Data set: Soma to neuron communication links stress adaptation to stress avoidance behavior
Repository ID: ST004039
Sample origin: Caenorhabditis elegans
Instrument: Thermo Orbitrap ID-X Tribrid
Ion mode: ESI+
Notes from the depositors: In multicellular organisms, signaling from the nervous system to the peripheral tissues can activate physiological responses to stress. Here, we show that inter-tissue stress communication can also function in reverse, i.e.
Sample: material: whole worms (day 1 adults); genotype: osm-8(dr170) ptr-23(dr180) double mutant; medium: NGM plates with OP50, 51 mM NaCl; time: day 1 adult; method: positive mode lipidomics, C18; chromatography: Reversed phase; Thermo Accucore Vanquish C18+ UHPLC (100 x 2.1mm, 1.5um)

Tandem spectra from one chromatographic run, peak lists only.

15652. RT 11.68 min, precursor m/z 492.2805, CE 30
(102.1276,999)
(54.8732,428)
(52.3398,450)

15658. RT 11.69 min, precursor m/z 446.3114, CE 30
(157.9842,264)
(118.0105,313)
(90.9901,262)
(88.1121,999)
(69.0205,279)

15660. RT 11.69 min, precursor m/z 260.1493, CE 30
(215.0345,999)
(162.4238,874)
(160.5883,765)
(135.7750,715)
(96.3796,760)
(95.9822,757)
(76.6856,794)
(75.2800,797)
(73.3825,949)
(65.9161,802)

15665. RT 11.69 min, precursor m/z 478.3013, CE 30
(462.0164,192)
(188.8438,217)
(88.1120,999)
(54.9669,151)

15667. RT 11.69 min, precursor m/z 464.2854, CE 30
(171.1388,535)
(128.1705,598)
(97.0651,543)
(88.1123,999)

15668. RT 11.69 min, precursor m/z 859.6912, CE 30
(392.3496,312)
(184.0738,999)
(149.6362,400)
(142.7092,308)
(99.8694,352)

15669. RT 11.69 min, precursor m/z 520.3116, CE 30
(255.6698,999)
(167.6140,780)
(145.5191,812)
(133.7174,726)
(123.0806,946)
(117.6370,804)
(99.0444,988)
(88.1844,845)
(88.1121,938)
(70.8322,786)

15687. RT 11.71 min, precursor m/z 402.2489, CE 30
(161.8092,472)
(102.1279,470)
(93.9431,510)
(88.1122,999)
(75.0380,450)
(64.9032,414)
(53.0840,452)

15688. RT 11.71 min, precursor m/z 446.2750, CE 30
(202.1317,301)
(174.8537,336)
(101.1168,378)
(88.1120,999)
(61.0611,321)

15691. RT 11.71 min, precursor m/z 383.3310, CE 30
(383.3312,999)
(185.1294,258)
(153.6199,271)
(50.4339,318)

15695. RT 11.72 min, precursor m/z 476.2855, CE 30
(221.1409,706)
(158.3304,759)
(94.6664,767)
(88.1121,999)
(82.6056,711)
(73.2694,919)
(72.6550,932)
(69.6544,732)
(68.0883,794)
(56.8428,887)

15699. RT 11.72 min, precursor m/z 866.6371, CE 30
(245.4609,138)
(184.0730,999)
(118.5369,143)
(111.3151,110)

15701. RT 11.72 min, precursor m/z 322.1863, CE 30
(194.4407,749)
(132.2029,999)
(89.0880,730)
(73.2633,742)
(57.5068,852)

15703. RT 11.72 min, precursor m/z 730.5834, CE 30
(603.9430,391)
(589.5078,435)
(488.4586,336)
(437.6503,358)
(409.0714,287)
(250.2535,999)
(184.0740,735)

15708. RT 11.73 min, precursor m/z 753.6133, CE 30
(753.6140,19)
(185.0763,14)
(184.0734,999)
(124.9995,11)
(86.0963,25)

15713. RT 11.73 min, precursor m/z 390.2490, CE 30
(335.2849,118)
(317.8862,144)
(149.0231,999)
(88.1121,141)

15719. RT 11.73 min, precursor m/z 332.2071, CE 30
(207.1026,795)
(169.0847,999)
(150.9179,806)
(108.0949,848)
(90.0091,961)
(89.9554,941)

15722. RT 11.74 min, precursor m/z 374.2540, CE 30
(245.2060,742)
(239.3423,863)
(169.5775,737)
(123.0798,999)
(98.2568,641)
(73.4594,724)
(59.4736,653)
(54.4191,860)

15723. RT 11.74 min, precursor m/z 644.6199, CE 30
(600.7243,350)
(255.2241,379)
(133.0855,643)
(89.0596,999)
(82.9765,364)

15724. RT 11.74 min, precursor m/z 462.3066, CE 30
(144.3058,633)
(102.1274,999)
(93.2304,545)
(88.1125,619)
(77.4386,613)
(54.4108,668)

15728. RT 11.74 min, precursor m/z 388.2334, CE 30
(169.0448,280)
(128.6305,254)
(88.1118,999)
(74.4120,260)

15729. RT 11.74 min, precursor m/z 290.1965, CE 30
(227.1282,465)
(169.0861,999)
(50.5247,334)

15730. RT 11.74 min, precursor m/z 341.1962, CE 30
(118.9332,739)
(64.0525,999)

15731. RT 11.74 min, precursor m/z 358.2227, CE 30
(295.9500,401)
(295.1215,399)
(180.7645,394)
(115.4357,406)
(88.1120,999)

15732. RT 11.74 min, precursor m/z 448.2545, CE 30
(169.4660,250)
(117.7954,262)
(88.1120,999)
(67.1477,281)
(63.6869,282)

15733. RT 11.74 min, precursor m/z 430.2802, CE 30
(270.6974,438)
(212.8774,364)
(88.1119,999)
(87.0121,383)

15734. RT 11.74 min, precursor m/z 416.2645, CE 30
(137.0142,635)
(122.0851,541)
(92.1118,522)
(88.1121,999)

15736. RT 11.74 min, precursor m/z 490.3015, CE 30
(126.4270,622)
(99.0747,542)
(88.1122,999)
(75.9663,569)
(69.4963,564)
(58.3206,528)

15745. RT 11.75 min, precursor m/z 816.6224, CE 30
(359.1549,60)
(332.4327,67)
(184.0731,999)
(133.7541,61)
(125.6944,55)
(85.8105,59)

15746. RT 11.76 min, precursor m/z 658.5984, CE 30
(173.0805,398)
(133.0861,999)
(113.0593,667)
(103.9351,295)
(96.9707,280)
(89.0595,541)

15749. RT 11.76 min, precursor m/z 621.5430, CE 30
(621.5425,999)
(392.2163,69)
(218.1745,55)
(184.0740,74)
(136.1579,52)
(69.0602,58)

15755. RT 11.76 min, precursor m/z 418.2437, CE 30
(358.5200,802)
(277.3336,812)
(177.7444,802)
(162.9770,743)
(97.2394,999)
(97.1752,877)
(89.6282,868)
(88.1118,923)

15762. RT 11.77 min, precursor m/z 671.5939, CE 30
(572.6603,874)
(375.2688,827)
(178.8136,881)
(113.3675,822)
(95.1737,999)

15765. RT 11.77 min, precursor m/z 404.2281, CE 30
(175.0947,645)
(126.8596,708)
(88.1120,999)
(68.0774,570)

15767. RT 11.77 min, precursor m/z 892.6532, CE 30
(426.1984,57)
(374.8843,55)
(184.0733,999)
(101.6700,67)

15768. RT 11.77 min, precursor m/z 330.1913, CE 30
(227.3756,886)
(103.7763,999)
(70.5007,909)

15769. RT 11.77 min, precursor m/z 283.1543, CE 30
(271.3811,955)
(139.3181,930)
(137.1252,999)
(136.4025,986)
(108.2879,845)
(106.8152,992)
(52.3452,945)

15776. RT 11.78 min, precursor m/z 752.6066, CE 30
(184.0734,999)
(124.9996,13)
(86.0963,25)

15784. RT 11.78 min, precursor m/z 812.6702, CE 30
(754.6128,18)
(186.0777,62)
(185.0767,208)
(184.0732,999)
(124.9996,20)
(86.0963,35)

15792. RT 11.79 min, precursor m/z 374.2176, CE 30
(162.6461,999)
(116.9509,930)
(86.0503,954)
(75.8360,849)

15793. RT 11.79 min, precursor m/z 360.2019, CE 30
(309.9738,874)
(105.6138,999)
(62.4600,831)
(51.7243,830)

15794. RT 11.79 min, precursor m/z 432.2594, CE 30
(326.2520,939)
(116.2130,904)
(105.7069,796)
(101.5036,726)
(100.1447,893)
(88.1118,999)
(84.2149,784)
(69.4547,796)
(65.6822,805)
(62.4374,915)

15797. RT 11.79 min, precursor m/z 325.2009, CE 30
(229.9124,859)
(229.1057,993)
(155.1282,957)
(52.9182,999)

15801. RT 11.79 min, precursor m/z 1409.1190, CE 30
(633.3142,674)
(184.0739,999)

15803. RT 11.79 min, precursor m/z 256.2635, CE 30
(256.2643,999)
(174.7204,175)
(161.4244,188)
(149.2335,170)
(112.5246,161)
(62.6852,143)

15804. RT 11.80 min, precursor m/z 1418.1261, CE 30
(628.0659,883)
(472.5333,999)
(329.7615,959)
(287.3488,948)

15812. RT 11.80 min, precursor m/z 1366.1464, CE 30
(1066.8550,149)
(788.9258,160)
(184.0733,999)
(142.6786,150)
(142.6637,158)

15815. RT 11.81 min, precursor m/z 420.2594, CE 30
(141.1821,819)
(68.0179,883)
(57.9099,794)
(50.0086,999)

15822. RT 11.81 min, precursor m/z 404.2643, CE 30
(359.2866,821)
(337.9516,747)
(313.9817,999)
(120.0406,817)
(91.0350,716)
(88.1123,933)
(87.0608,690)

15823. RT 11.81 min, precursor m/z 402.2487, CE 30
(144.8829,804)
(136.8625,799)
(88.1118,999)
(50.5817,796)

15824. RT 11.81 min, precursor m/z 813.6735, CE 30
(755.6204,28)
(607.1414,16)
(187.0801,19)
(186.0776,153)
(185.0769,274)
(184.0732,999)
(124.9994,19)
(101.0025,16)
(86.0963,33)

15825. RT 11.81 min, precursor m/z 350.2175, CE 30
(220.1693,772)
(150.7640,999)
(140.8908,924)
(54.9713,818)

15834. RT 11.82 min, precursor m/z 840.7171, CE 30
(299.8337,179)
(247.0380,154)
(184.0728,999)
(170.8980,211)
(103.9071,181)
(93.0981,165)

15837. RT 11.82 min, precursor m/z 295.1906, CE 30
(217.8079,847)
(74.2393,875)
(50.5011,999)

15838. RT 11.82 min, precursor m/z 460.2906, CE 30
(383.3170,999)
(171.8722,704)
(155.5227,713)
(154.2776,676)
(135.5038,714)
(66.9164,821)

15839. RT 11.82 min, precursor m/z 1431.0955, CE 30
(1187.6647,899)
(1032.6898,900)
(742.8295,926)
(244.0192,999)

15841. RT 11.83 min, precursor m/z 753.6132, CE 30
(753.6132,20)
(185.0765,12)
(184.0734,999)
(124.9997,10)
(86.0963,22)

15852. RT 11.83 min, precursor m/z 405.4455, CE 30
(197.7077,382)
(151.6505,404)
(140.7205,358)
(97.1012,999)
(83.0857,760)
(57.0699,636)

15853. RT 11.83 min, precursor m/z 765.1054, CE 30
(753.6213,32)
(716.5125,53)
(592.5305,137)
(570.5502,61)
(511.3904,90)
(185.0771,53)
(184.0731,999)
(184.0526,69)
(146.9814,236)
(86.0965,120)

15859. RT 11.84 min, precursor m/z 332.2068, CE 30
(243.1870,881)
(238.8622,999)
(142.0833,961)
(77.9357,978)

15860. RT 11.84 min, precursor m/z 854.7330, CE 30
(656.0438,86)
(369.6270,75)
(260.8556,81)
(184.0731,999)
(177.2675,77)

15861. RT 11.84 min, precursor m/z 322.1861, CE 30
(232.7678,930)
(189.3768,987)
(157.4596,999)
(141.4829,936)
(133.7766,920)
(125.9590,914)
(96.3821,860)

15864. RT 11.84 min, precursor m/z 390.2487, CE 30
(212.1809,124)
(149.0233,999)
(65.8948,117)
(57.0701,131)

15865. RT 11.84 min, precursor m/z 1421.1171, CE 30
(1415.8894,688)
(1270.7351,726)
(1129.1045,607)
(532.7428,547)
(292.2269,586)
(267.7661,802)
(228.1525,999)
(205.1416,545)

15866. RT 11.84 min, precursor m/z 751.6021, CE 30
(184.0733,999)
(124.9993,12)
(86.0964,28)

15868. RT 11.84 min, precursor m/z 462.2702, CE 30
(293.4316,999)
(144.4336,795)
(66.1921,951)
(56.5195,779)

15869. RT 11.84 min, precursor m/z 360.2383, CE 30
(187.6435,893)
(149.9544,933)
(135.1582,999)
(125.3435,891)

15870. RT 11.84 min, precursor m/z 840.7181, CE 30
(544.4590,248)
(426.9379,253)
(323.3003,226)
(184.0735,999)

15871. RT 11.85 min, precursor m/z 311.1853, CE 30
(201.1590,816)
(162.0053,758)
(100.8479,999)
(78.8464,738)
(58.7659,846)
(54.6478,789)

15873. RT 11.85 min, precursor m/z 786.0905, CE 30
(186.0775,16)
(185.0766,152)
(184.0733,999)
(124.9996,20)
(86.0963,30)

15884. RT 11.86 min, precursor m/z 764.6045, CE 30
(717.5305,39)
(716.5208,102)
(592.5312,123)
(570.5468,79)
(511.3892,98)
(452.3337,31)
(185.0768,32)
(184.0732,999)
(146.9814,215)
(86.0965,119)

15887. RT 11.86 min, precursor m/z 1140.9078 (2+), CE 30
(776.5978,138)
(775.5991,266)
(753.6174,146)
(716.5210,194)
(593.5366,76)
(592.5284,180)
(570.5516,60)
(511.3913,138)
(185.0777,64)
(184.0732,999)

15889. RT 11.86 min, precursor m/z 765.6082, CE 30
(625.5228,134)
(593.5307,79)
(592.5253,82)
(511.3910,118)
(464.3166,80)
(339.2912,83)
(185.0767,85)
(184.0732,999)
(146.9817,229)
(86.0966,107)

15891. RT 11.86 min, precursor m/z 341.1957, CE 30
(313.9939,953)
(303.7155,869)
(270.6638,999)
(205.4356,910)
(175.5323,938)
(100.8795,928)
(71.7237,872)

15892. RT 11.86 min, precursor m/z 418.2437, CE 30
(415.9008,939)
(232.6788,817)
(106.4152,999)
(99.5787,930)
(93.6723,861)
(80.0442,884)
(59.7571,798)

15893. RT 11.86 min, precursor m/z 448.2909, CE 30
(70.6462,994)
(68.1448,999)

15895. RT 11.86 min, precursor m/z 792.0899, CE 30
(733.4977,83)
(732.4971,214)
(648.4967,98)
(647.5016,132)
(592.5306,113)
(512.7374,95)
(184.0731,999)
(162.9557,478)
(146.9818,244)
(86.0965,276)

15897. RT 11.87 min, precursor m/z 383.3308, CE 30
(383.3320,999)
(258.2767,357)
(185.2928,318)
(120.2926,329)
(118.3095,312)

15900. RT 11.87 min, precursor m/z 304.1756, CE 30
(226.9093,961)
(186.9421,866)
(78.8703,999)
(57.0460,874)

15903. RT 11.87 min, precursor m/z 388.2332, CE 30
(241.9761,833)
(237.7945,864)
(217.9174,999)
(170.8143,771)
(53.9843,808)

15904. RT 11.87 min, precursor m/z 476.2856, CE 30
(278.8623,879)
(254.9514,825)
(193.1300,771)
(191.8903,999)
(83.9345,819)

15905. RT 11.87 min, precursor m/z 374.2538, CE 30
(332.1595,805)
(310.0251,899)
(92.5680,860)
(66.1457,999)
(54.3365,848)
(50.6133,936)

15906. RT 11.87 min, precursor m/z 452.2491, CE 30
(385.3412,756)
(242.7353,743)
(153.0871,807)
(89.0592,999)
(85.0395,709)
(55.0845,673)
(54.0666,764)

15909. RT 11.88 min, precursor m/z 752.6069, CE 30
(184.0734,999)
(124.9996,14)
(86.0963,26)

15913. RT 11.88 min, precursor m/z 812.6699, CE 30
(754.6154,13)
(186.0775,74)
(185.0766,191)
(184.0732,999)
(124.9998,19)
(86.0963,33)

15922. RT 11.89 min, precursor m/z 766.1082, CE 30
(625.5181,640)
(339.2888,315)
(265.2547,88)
(185.0775,127)
(184.0732,999)
(146.9812,150)
(134.1565,80)
(121.1016,87)
(109.1015,107)
(95.0859,92)

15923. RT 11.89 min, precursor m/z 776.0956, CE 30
(717.5249,120)
(716.5212,259)
(593.5328,191)
(592.5291,509)
(571.5504,90)
(570.5474,237)
(474.2982,33)
(184.0734,60)
(146.9816,999)
(86.0963,202)

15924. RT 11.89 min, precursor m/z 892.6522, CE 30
(547.5237,248)
(359.0603,259)
(184.0733,999)
(98.9279,235)

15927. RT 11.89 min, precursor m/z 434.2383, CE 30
(303.8357,806)
(274.9020,947)
(116.1577,835)
(88.1120,999)

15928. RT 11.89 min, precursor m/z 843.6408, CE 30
(448.3150,165)
(335.9605,180)
(184.0734,999)
(113.8545,144)

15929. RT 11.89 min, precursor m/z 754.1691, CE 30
(185.0765,46)
(184.0734,999)
(124.9997,14)
(86.0963,26)

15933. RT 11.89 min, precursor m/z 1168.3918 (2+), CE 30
(860.1423,100)
(830.5759,92)
(775.5955,287)
(717.5270,105)
(716.5194,124)
(695.7107,102)
(615.2669,100)
(251.5693,87)
(184.0731,999)
(173.5797,98)

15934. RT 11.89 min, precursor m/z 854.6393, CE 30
(546.8127,145)
(523.7530,140)
(443.7356,113)
(439.6583,113)
(184.0736,999)
(129.0838,120)
(127.9738,129)

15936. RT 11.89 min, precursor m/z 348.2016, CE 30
(204.3611,707)
(174.4188,706)
(127.6506,710)
(98.3842,742)
(88.1126,999)
(69.4607,671)
(67.6378,697)
(59.4594,606)

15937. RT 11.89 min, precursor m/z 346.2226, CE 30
(185.3577,994)
(146.4765,944)
(131.9714,890)
(125.2489,884)
(124.4041,914)
(87.8789,999)
(83.9014,898)
(70.3887,944)
(61.8463,885)
(54.7295,899)

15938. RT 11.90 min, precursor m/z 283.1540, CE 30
(193.2323,919)
(167.3283,870)
(111.3841,869)
(54.8335,999)

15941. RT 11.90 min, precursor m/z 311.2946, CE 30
(104.4768,847)
(86.7804,827)
(60.4641,881)
(59.4479,983)
(55.6814,999)
(52.1529,926)

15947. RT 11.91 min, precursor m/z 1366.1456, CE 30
(970.4792,547)
(812.0955,512)
(222.6416,517)
(184.0733,999)

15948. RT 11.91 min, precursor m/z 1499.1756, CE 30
(1499.1870,21)
(1278.0620,10)
(753.6108,60)
(746.5716,64)
(675.7307,12)
(476.4319,10)
(198.0897,16)
(185.0771,19)
(184.0732,999)

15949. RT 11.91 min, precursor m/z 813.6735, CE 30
(755.6140,22)
(347.3540,14)
(208.8460,13)
(187.0811,22)
(186.0777,171)
(185.0766,299)
(184.0732,999)
(124.9995,23)
(110.9902,12)
(86.0964,53)

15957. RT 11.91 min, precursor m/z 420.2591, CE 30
(337.4395,899)
(228.3188,914)
(106.6495,890)
(56.3617,880)
(51.8657,999)

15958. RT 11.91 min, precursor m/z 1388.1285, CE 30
(751.2373,993)
(591.7267,999)
(517.8481,942)
(458.6987,942)
(352.2619,947)
(184.9504,864)

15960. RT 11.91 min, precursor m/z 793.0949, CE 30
(733.5012,69)
(511.1482,52)
(365.2400,51)
(184.0732,999)
(162.9562,123)
(146.9819,164)
(86.0964,189)

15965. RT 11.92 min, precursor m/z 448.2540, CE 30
(240.0885,848)
(236.7748,793)
(189.9092,872)
(89.9620,925)
(88.1124,999)

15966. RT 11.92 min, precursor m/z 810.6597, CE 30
(185.0766,38)
(184.0734,999)
(124.9997,18)
(86.0963,32)

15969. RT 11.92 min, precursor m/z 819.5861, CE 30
(636.5078,341)
(603.5349,626)
(267.7894,178)
(184.0737,999)

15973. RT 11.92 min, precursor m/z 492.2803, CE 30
(298.6700,767)
(132.9224,942)
(115.0338,999)

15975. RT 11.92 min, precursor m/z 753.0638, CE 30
(184.0732,999)
(124.9995,13)
(86.0963,24)

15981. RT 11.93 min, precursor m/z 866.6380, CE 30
(808.5842,67)
(758.2640,34)
(393.9709,37)
(184.0731,999)
(96.9263,31)

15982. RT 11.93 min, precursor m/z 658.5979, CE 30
(636.8683,350)
(555.2039,325)
(177.1115,456)
(133.0859,979)
(89.0595,999)

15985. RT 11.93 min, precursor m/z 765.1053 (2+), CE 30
(776.5988,113)
(775.5901,171)
(716.5235,122)
(593.5346,137)
(592.5330,224)
(565.5251,76)
(511.3938,88)
(464.3195,78)
(335.8687,58)
(184.0730,999)

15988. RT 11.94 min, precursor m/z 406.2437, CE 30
(398.6271,947)
(308.4080,917)
(255.8131,873)
(122.7939,927)
(117.9348,896)
(111.0746,999)
(84.3617,954)

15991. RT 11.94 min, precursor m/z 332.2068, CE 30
(193.5180,959)
(169.0853,999)
(86.3746,750)
(85.8374,732)
(74.5076,736)
(66.2221,904)
(64.1512,887)
(56.1106,864)

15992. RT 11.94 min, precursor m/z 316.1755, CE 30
(306.6664,792)
(261.1740,977)
(217.7686,838)
(111.0443,999)

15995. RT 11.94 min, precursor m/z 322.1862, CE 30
(227.9044,920)
(82.5095,919)
(66.9387,999)
(63.2834,959)

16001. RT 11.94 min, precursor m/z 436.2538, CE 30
(228.1611,405)
(169.2008,451)
(149.0232,999)
(99.0430,442)
(74.0639,436)

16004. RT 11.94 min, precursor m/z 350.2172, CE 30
(119.9526,849)
(97.1069,999)
(61.0789,930)
(57.0241,884)

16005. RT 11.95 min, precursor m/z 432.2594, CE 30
(235.4029,563)
(88.1119,999)
(57.4086,501)
(56.6468,524)
(51.5137,481)
